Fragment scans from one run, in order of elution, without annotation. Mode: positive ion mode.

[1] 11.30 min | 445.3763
427.364;10%
219.137;11%
205.120;35%
203.108;21%
191.107;19%
189.097;10%
187.115;7%
177.091;23%
175.114;8%
166.096;14%
165.092;100%
163.112;10%
150.098;16%
149.097;93%

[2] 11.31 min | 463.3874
428.361;5%
427.355;13%
231.139;8%
219.140;9%
205.123;25%
203.144;6%
203.107;11%
191.107;17%
177.091;16%
175.112;6%
166.095;10%
165.092;100%
163.113;10%
149.097;14%

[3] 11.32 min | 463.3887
427.355;10%
231.139;8%
219.139;8%
217.123;5%
205.123;26%
203.107;12%
191.109;16%
189.128;5%
189.091;5%
177.092;17%
166.095;10%
165.092;100%
163.113;9%
149.097;11%

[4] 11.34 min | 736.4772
429.372;3%
428.352;3%
309.095;16%
308.090;100%
245.065;4%
234.061;4%
233.058;28%
189.036;3%
184.072;3%
179.049;82%
166.097;12%
165.093;49%
162.024;17%
130.049;4%

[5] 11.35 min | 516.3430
239.079;5%
238.072;47%
238.035;4%
220.063;4%
196.062;15%
179.055;9%
178.050;100%
176.072;5%
161.039;3%
160.039;47%
144.058;4%
134.061;31%
132.045;12%
93.067;5%

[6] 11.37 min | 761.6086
758.574;3%
405.289;4%
404.281;14%
403.282;80%
383.302;3%
382.300;7%
381.298;35%
186.081;3%
185.080;9%
184.074;100%
125.001;2%

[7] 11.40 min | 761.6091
405.286;5%
404.285;25%
403.281;100%
382.299;10%
381.297;55%
301.213;2%
185.078;5%
184.074;45%

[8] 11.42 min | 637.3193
583.250;6%
582.245;31%
581.240;100%
527.183;3%
526.181;10%
525.180;41%
469.118;8%
394.090;5%
393.085;51%
338.024;5%
337.024;46%
295.110;5%
239.047;8%
147.117;11%

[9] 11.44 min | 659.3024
384.326;21%
340.292;39%
339.286;100%
337.270;37%
336.273;27%
335.255;24%
150.981;21%

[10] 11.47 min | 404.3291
402.288;5%
331.969;6%
269.927;7%
184.077;5%
167.091;7%
166.084;15%
123.115;6%
120.081;100%
119.961;8%
118.967;7%
113.059;10%
105.069;6%

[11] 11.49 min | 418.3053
400.278;10%
264.124;10%
246.115;11%
236.094;10%
232.097;13%
222.077;9%
218.082;17%
204.066;13%
180.033;14%
154.051;27%
152.035;35%
136.040;100%
110.060;10%
108.046;16%

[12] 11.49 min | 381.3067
337.295;7%
321.274;20%
303.274;5%
135.116;6%
123.082;6%
121.106;5%
118.085;10%
117.069;6%
113.060;100%
109.104;5%
107.088;6%
107.051;8%
95.087;9%
95.050;31%

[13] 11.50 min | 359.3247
281.286;9%
263.275;5%
151.148;7%
137.133;12%
123.117;20%
111.118;4%
110.105;10%
109.102;70%
107.085;5%
97.103;14%
96.084;3%
95.086;100%
93.071;7%
81.071;22%

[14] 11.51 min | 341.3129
281.287;5%
137.134;5%
135.117;4%
123.120;15%
111.117;6%
110.104;6%
109.102;61%
97.103;11%
96.081;4%
95.087;100%
93.071;8%
91.056;4%
81.069;20%
79.054;12%

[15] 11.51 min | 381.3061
304.273;6%
303.265;6%
239.201;6%
145.099;6%
134.996;6%
131.084;9%
118.087;7%
113.061;100%
109.101;8%
107.083;7%
98.975;10%
95.089;5%
95.049;41%
93.071;13%

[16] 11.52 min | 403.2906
353.966;26%
321.283;28%
151.982;24%
139.079;24%
135.974;20%
135.117;33%
133.970;28%
131.089;21%
125.020;23%
120.080;19%
116.970;23%
115.968;34%
113.061;100%
106.064;22%

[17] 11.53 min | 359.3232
281.284;8%
137.131;6%
123.118;17%
111.118;8%
110.108;7%
109.103;83%
97.104;17%
96.090;9%
95.086;100%
93.072;8%
91.055;3%
83.085;6%
82.073;4%
81.071;19%

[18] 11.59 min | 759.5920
405.286;3%
404.285;15%
403.281;73%
381.291;7%
380.285;6%
379.281;20%
377.257;2%
186.079;2%
185.077;9%
184.074;100%
125.023;2%

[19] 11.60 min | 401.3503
191.108;12%
178.096;4%
177.092;31%
163.076;13%
151.076;3%
149.096;2%
138.064;8%
137.061;100%
109.065;7%

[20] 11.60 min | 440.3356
438.191;3%
422.322;4%
306.286;8%
305.282;63%
200.079;3%
199.075;19%
190.996;3%
176.986;6%
176.049;3%
160.050;8%
159.037;8%
158.035;100%
137.059;6%
127.115;3%

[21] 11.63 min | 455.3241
439.276;3%
437.306;3%
305.278;5%
251.905;3%
237.108;3%
235.900;2%
191.037;4%
191.009;3%
185.061;3%
174.023;11%
173.021;100%
165.093;4%
163.961;2%
95.083;4%

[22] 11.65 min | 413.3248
395.310;62%
331.210;36%
315.206;71%
300.153;21%
285.238;49%
271.203;39%
270.209;36%
253.195;54%
199.123;34%
187.125;100%
160.126;21%
147.117;33%
123.042;22%
119.087;23%

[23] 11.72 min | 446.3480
400.328;9%
205.121;15%
203.105;7%
202.136;6%
191.108;38%
177.090;9%
166.099;13%
165.092;41%
152.081;10%
151.076;100%
150.068;12%
149.099;16%
137.060;6%
95.087;6%

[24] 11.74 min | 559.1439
421.302;62%
326.214;51%
301.057;56%
299.065;57%
287.009;57%
285.025;57%
227.052;56%
226.043;58%
225.054;100%
223.074;52%
175.037;52%
129.997;51%
123.046;57%
95.087;83%

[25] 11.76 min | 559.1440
421.289;45%
358.057;50%
357.067;65%
355.067;42%
301.065;100%
300.061;40%
299.063;81%
287.002;76%
285.008;34%
228.041;31%
227.039;48%
225.051;66%
224.063;69%
223.065;99%

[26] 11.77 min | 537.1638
357.065;20%
356.068;23%
355.069;100%
303.020;21%
301.063;17%
299.061;88%
287.011;17%
286.011;25%
285.012;98%
267.002;18%
226.047;16%
225.043;86%
223.065;84%
167.055;15%

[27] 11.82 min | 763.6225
408.316;11%
407.312;43%
381.285;3%
380.285;25%
379.281;100%
250.178;7%
236.164;3%
184.074;4%

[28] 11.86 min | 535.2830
509.292;29%
508.283;27%
507.277;100%
506.227;64%
492.256;32%
461.224;33%
447.219;100%
447.150;33%
437.284;41%
436.268;51%
435.244;72%
434.242;34%
281.054;42%
215.178;41%

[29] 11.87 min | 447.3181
445.275;18%
387.283;45%
260.127;9%
189.130;10%
175.149;13%
165.088;8%
154.057;8%
150.098;17%
149.098;100%
147.121;10%
136.040;19%
123.118;8%
119.085;8%
109.100;13%

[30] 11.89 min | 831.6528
449.313;5%
448.312;28%
447.307;100%
408.316;4%
407.313;22%
387.286;2%

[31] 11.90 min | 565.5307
529.496;13%
266.255;16%
265.253;100%
248.246;14%
247.242;47%
177.164;13%
163.150;17%
153.129;13%
149.133;28%
139.113;13%
135.116;26%
121.102;21%
109.103;16%
95.087;12%

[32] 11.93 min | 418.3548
400.333;23%
203.022;12%
191.106;19%
189.007;21%
187.008;9%
185.011;17%
178.096;13%
177.093;79%
174.991;13%
163.076;16%
152.035;15%
138.068;19%
137.060;100%
136.052;29%

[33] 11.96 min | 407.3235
405.295;19%
388.285;19%
362.300;11%
339.218;64%
321.211;22%
154.051;19%
137.041;25%
136.039;100%
135.116;13%
110.065;10%
109.103;12%
108.045;22%
107.086;15%
91.056;10%

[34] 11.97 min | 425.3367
287.274;36%
205.197;30%
175.149;44%
161.134;46%
149.131;32%
135.118;72%
133.104;77%
121.102;100%
119.086;52%
109.102;55%
107.087;53%
95.087;59%
93.071;53%
91.056;32%

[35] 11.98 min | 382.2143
203.022;44%
199.028;43%
191.003;47%
189.008;100%
187.007;39%
185.012;78%
174.991;76%
170.996;30%
167.037;35%
161.012;29%
157.016;29%
153.021;29%
143.001;35%
131.001;48%

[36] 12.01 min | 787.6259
407.309;4%
406.302;22%
406.248;2%
405.297;100%
403.274;2%
401.294;3%
184.074;21%

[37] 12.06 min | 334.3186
279.255;54%
278.248;86%
166.125;63%
154.126;79%
140.106;50%
123.119;56%
121.102;51%
112.077;63%
109.101;68%
107.085;84%
105.072;47%
98.057;56%
95.088;100%
95.050;43%

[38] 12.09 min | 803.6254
521.186;3%
423.338;4%
423.295;8%
423.223;4%
422.299;7%
421.291;53%
407.311;4%
406.301;26%
405.297;100%
361.270;3%
278.250;7%
184.075;4%
183.049;3%
134.096;3%

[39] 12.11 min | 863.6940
485.364;6%
483.346;13%
482.370;36%
481.365;100%
481.223;5%
405.301;11%
383.210;6%
381.208;5%
359.188;5%
337.193;6%
335.182;7%
305.289;13%
221.088;7%
184.075;6%

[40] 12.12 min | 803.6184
423.297;4%
422.295;24%
421.293;100%
407.301;4%
406.301;28%
405.297;96%
361.269;4%
184.075;3%

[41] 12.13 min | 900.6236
865.591;30%
864.582;46%
711.533;20%
509.306;24%
508.305;99%
493.306;13%
492.311;51%
357.281;30%
356.266;39%
355.264;100%
339.265;22%
337.249;18%
309.258;43%
215.178;12%

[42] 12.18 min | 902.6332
848.580;4%
494.315;6%
493.311;26%
492.310;100%
358.285;5%
357.283;9%
355.262;4%
344.185;2%
340.272;4%
339.267;15%
337.252;2%
321.261;6%
236.091;5%
121.100;3%

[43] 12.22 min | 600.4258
440.292;16%
352.239;13%
340.237;17%
313.215;12%
299.202;13%
287.198;13%
247.170;21%
240.185;13%
222.157;16%
221.155;100%
203.143;37%
181.125;14%
165.094;44%
163.114;17%

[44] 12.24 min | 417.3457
274.231;9%
273.223;100%
256.213;8%
255.211;57%
163.116;8%
162.135;24%
161.134;65%
151.076;9%
150.057;10%
147.117;13%
145.103;14%
136.042;13%
125.100;7%
109.102;8%

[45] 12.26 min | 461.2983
414.344;6%
401.267;17%
217.120;4%
205.128;5%
203.108;6%
191.107;4%
187.112;5%
177.090;4%
166.096;11%
165.092;100%
164.085;8%
149.097;5%
137.095;4%
109.103;4%

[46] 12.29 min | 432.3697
415.355;13%
414.349;39%
203.105;3%
192.115;3%
191.107;26%
189.094;4%
177.095;9%
175.077;3%
164.084;5%
152.079;9%
151.076;100%
150.070;20%
135.080;2%
123.082;3%

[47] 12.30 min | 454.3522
305.278;40%
305.132;26%
283.266;20%
224.098;39%
213.071;17%
205.157;23%
194.087;15%
183.039;15%
175.069;14%
173.061;26%
172.052;100%
151.073;24%
149.125;15%
122.111;22%

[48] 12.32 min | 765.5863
730.550;6%
729.544;16%
374.285;5%
373.274;13%
358.283;21%
357.279;100%
356.269;17%
355.264;72%
339.269;9%
337.258;14%
309.258;17%
261.184;5%
245.155;5%
184.074;13%

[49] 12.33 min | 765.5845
730.540;6%
729.550;9%
373.273;11%
358.283;19%
357.279;100%
356.268;14%
355.264;44%
339.267;5%
337.252;11%
310.262;4%
309.257;16%
245.156;5%
215.181;5%
184.073;4%

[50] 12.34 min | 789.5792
787.550;100%
772.553;5%
771.560;5%
415.282;8%
408.312;9%
407.314;54%
406.287;4%
405.299;8%
403.283;4%
397.275;7%
395.261;8%
186.078;4%
185.082;6%
184.075;45%

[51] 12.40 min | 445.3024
386.272;19%
385.271;100%
303.266;20%
205.122;13%
173.135;12%
165.093;35%
149.094;14%
145.098;11%
137.101;11%
123.081;10%
121.066;11%
109.102;13%
95.087;10%
93.067;15%

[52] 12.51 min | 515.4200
283.262;11%
256.263;16%
255.083;5%
184.892;5%
166.098;11%
165.092;100%
137.096;11%
123.117;5%
119.088;9%
110.064;5%
109.105;5%

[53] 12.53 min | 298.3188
237.112;24%
233.903;34%
130.123;40%
121.101;28%
116.107;28%
115.964;27%
102.093;100%
88.076;36%

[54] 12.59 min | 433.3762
205.123;5%
192.110;3%
191.109;13%
177.091;6%
152.079;12%
151.076;100%
150.068;6%
123.082;6%

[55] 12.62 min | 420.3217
403.303;5%
402.299;18%
376.324;5%
290.173;5%
154.052;16%
151.077;4%
137.041;11%
136.041;100%
111.118;4%
110.057;6%
109.102;5%
108.045;16%
95.081;5%
76.937;4%

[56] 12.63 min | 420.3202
403.308;3%
402.301;12%
376.327;4%
262.143;3%
234.115;4%
220.097;2%
154.051;10%
138.054;3%
137.041;7%
136.041;100%
110.062;8%
109.104;3%
108.045;12%
95.088;3%

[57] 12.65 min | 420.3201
403.303;4%
402.301;13%
376.322;4%
267.265;2%
248.129;3%
234.113;3%
164.035;4%
154.051;12%
138.055;4%
137.044;6%
136.040;100%
110.061;8%
109.103;2%
108.045;14%

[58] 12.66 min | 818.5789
658.480;18%
640.461;12%
434.272;7%
423.303;9%
422.326;22%
420.310;21%
415.321;7%
404.315;8%
360.237;8%
300.263;14%
299.258;100%
280.264;18%
262.256;29%
184.074;17%

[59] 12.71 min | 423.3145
421.313;15%
420.306;12%
403.298;22%
295.156;6%
221.108;7%
201.158;6%
200.120;6%
179.073;7%
155.055;7%
154.053;9%
137.044;20%
136.041;100%
123.045;8%
108.045;13%

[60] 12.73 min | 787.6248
525.514;2%
524.505;2%
407.304;3%
406.302;30%
405.298;100%
323.291;2%
313.280;4%
184.076;26%
125.022;4%

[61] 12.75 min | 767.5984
598.490;6%
405.294;14%
365.135;8%
358.283;26%
357.279;100%
339.271;20%
311.284;7%
243.212;7%
215.185;8%
203.174;6%
184.075;57%
161.136;8%
123.044;11%
109.104;6%

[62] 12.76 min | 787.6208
672.492;6%
525.510;8%
524.511;4%
406.300;9%
405.298;42%
387.193;2%
380.320;3%
362.303;3%
360.225;3%
314.277;4%
313.275;17%
280.260;3%
185.072;4%
184.075;100%

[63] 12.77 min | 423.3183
363.284;70%
226.168;39%
196.065;40%
195.099;44%
173.136;47%
149.135;41%
136.038;100%
135.118;55%
123.120;53%

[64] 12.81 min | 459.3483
431.349;10%
349.228;7%
295.160;6%
237.105;21%
235.093;7%
225.101;44%
224.094;100%
223.083;12%
222.077;7%
197.104;7%
181.097;6%
144.084;30%
119.090;7%
106.998;6%

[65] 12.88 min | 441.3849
439.174;25%
287.236;100%
269.230;25%
235.177;70%
233.189;37%
215.182;25%
191.186;37%
189.164;31%
177.164;38%
149.120;23%
149.098;40%
135.083;23%
123.120;38%
107.088;38%

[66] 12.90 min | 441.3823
423.360;36%
287.239;100%
235.172;71%
233.195;46%
215.179;35%
189.165;66%
187.151;33%
177.166;49%
149.135;51%
149.095;92%
135.117;44%
135.084;67%
133.104;35%
109.102;48%

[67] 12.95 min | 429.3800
206.123;3%
205.125;9%
191.111;13%
190.100;3%
189.095;3%
187.111;4%
179.181;3%
175.120;3%
166.096;5%
165.091;100%
164.088;3%
151.076;12%
137.099;4%
133.103;3%

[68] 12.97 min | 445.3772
429.370;9%
428.366;26%
205.124;18%
203.107;8%
191.108;8%
189.092;5%
177.092;10%
166.096;9%
165.093;100%
164.085;21%
163.113;5%
149.097;11%
137.097;5%
136.089;4%

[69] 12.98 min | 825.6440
399.299;3%
398.311;21%
398.267;4%
397.312;100%
357.277;16%
339.266;3%
289.219;3%
287.199;4%
252.269;2%
241.189;2%
227.180;2%
184.074;5%
175.150;3%
145.102;4%

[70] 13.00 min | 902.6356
885.620;3%
884.603;2%
867.592;2%
866.587;3%
848.581;3%
510.325;4%
494.316;7%
493.314;33%
492.310;100%
357.282;7%
340.271;2%
339.269;16%
321.258;5%
236.092;3%

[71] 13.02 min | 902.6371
884.606;3%
866.596;2%
849.585;2%
848.589;4%
510.320;5%
494.319;6%
493.314;32%
492.311;100%
357.280;8%
340.273;3%
339.270;13%
321.258;5%
215.179;2%

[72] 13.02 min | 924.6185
923.016;35%
922.561;16%
922.005;84%
907.599;15%
789.977;15%
782.565;16%
533.306;22%
532.302;100%
468.361;18%
355.086;15%

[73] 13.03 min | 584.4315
558.017;29%
475.997;10%
352.239;6%
300.144;29%
299.140;100%
287.144;8%
286.135;24%
271.148;7%
221.153;7%
203.144;10%
191.141;5%
165.092;7%
145.103;11%
133.102;6%

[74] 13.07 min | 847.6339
463.303;60%
455.307;100%
378.168;51%
352.901;51%
265.267;51%

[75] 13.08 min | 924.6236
923.018;34%
922.575;17%
921.997;100%
532.302;56%
331.153;15%

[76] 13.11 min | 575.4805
295.228;54%
277.216;100%
263.237;35%
165.129;26%
163.151;25%
161.133;24%
151.115;22%
147.119;36%
135.120;37%
133.105;30%
123.118;25%
119.087;22%
109.104;34%
107.087;24%

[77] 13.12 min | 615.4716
613.444;6%
612.472;6%
597.453;5%
559.414;6%
358.001;5%
339.250;13%
337.229;10%
336.218;10%
335.219;100%
317.217;10%
317.190;6%
159.120;7%
109.103;6%
86.091;7%

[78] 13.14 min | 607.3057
605.478;11%
605.389;12%
579.286;9%
549.278;9%
548.276;32%
547.275;100%
547.116;9%
505.216;13%
461.239;19%
377.264;20%
365.317;9%
341.238;12%
165.036;12%
161.136;9%

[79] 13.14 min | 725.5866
723.487;59%
685.523;43%
685.429;30%
666.540;35%
665.550;58%
597.486;70%
381.291;55%
367.317;100%
364.301;74%
363.291;73%
355.257;35%
277.178;39%
186.956;29%
161.135;38%

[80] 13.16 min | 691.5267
689.498;31%
688.438;13%
576.497;8%
410.261;33%
409.258;100%
395.260;9%
359.247;15%
356.269;10%
355.269;15%
353.229;43%
342.248;7%
341.245;16%
339.291;9%
269.133;9%

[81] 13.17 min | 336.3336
280.263;21%
210.184;22%
196.174;27%
168.138;31%
154.123;23%
140.110;77%
126.094;44%
111.114;37%
98.061;100%

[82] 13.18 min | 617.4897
615.463;83%
558.016;33%
540.004;100%
477.986;35%
475.996;28%
455.989;22%
415.975;15%
413.981;25%
393.972;30%
351.963;18%
337.234;30%
335.223;44%
331.954;14%
199.022;13%

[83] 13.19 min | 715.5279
699.494;5%
654.531;5%
436.272;33%
435.272;100%
417.263;9%
340.166;6%
333.239;8%
333.195;5%
295.033;5%
264.267;13%
253.078;5%
184.077;16%

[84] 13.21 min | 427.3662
205.121;10%
203.105;2%
166.095;12%
165.093;100%
163.074;2%
137.099;10%
135.977;2%
119.086;2%

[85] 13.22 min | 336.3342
281.266;32%
280.263;100%
212.239;39%
168.138;42%
155.129;28%
154.125;63%
140.108;45%
137.095;32%
123.119;34%
112.079;39%
109.097;60%
109.063;29%
98.060;51%
95.086;30%

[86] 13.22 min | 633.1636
357.070;100%
356.072;76%
355.071;54%
301.061;87%
300.059;36%
299.060;48%
288.008;35%
287.006;57%
286.013;48%
285.013;29%
227.047;38%
225.044;56%
224.067;35%
223.062;29%

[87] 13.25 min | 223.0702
214.998;16%
210.016;18%
209.013;100%
207.036;68%
191.003;95%
171.005;22%
170.040;16%
169.032;27%
156.977;14%
155.980;30%
155.020;20%
132.958;33%
114.952;25%
102.947;23%

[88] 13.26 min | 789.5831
787.568;10%
489.327;7%
433.289;6%
416.281;13%
415.282;43%
398.276;17%
397.272;43%
359.286;15%
358.284;18%
357.286;14%
323.149;9%
186.081;7%
185.081;7%
184.076;100%

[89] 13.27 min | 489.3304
487.355;8%
430.306;9%
429.299;100%
353.175;13%
253.152;7%
205.201;15%
149.133;10%
133.096;7%
123.117;10%
121.100;18%
109.103;8%
107.075;7%
95.086;11%
93.069;11%

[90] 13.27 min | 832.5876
832.576;7%
673.501;13%
672.493;26%
654.491;12%
423.331;7%
422.327;21%
404.318;10%
360.230;20%
314.278;18%
313.274;100%
280.264;18%
263.256;4%
262.254;19%
184.073;5%

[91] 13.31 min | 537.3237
381.351;32%
309.130;37%
283.271;40%
282.287;89%
256.265;100%
119.079;29%
93.065;34%

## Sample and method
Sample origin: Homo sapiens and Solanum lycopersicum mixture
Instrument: maXis
Run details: material: mixture of human serum (NIST SRM 1950), human fecal extracts and tomato seedling extract; extract: 70/30 methanol/water, SPE Oasis HLB; serum percent: 50
Project: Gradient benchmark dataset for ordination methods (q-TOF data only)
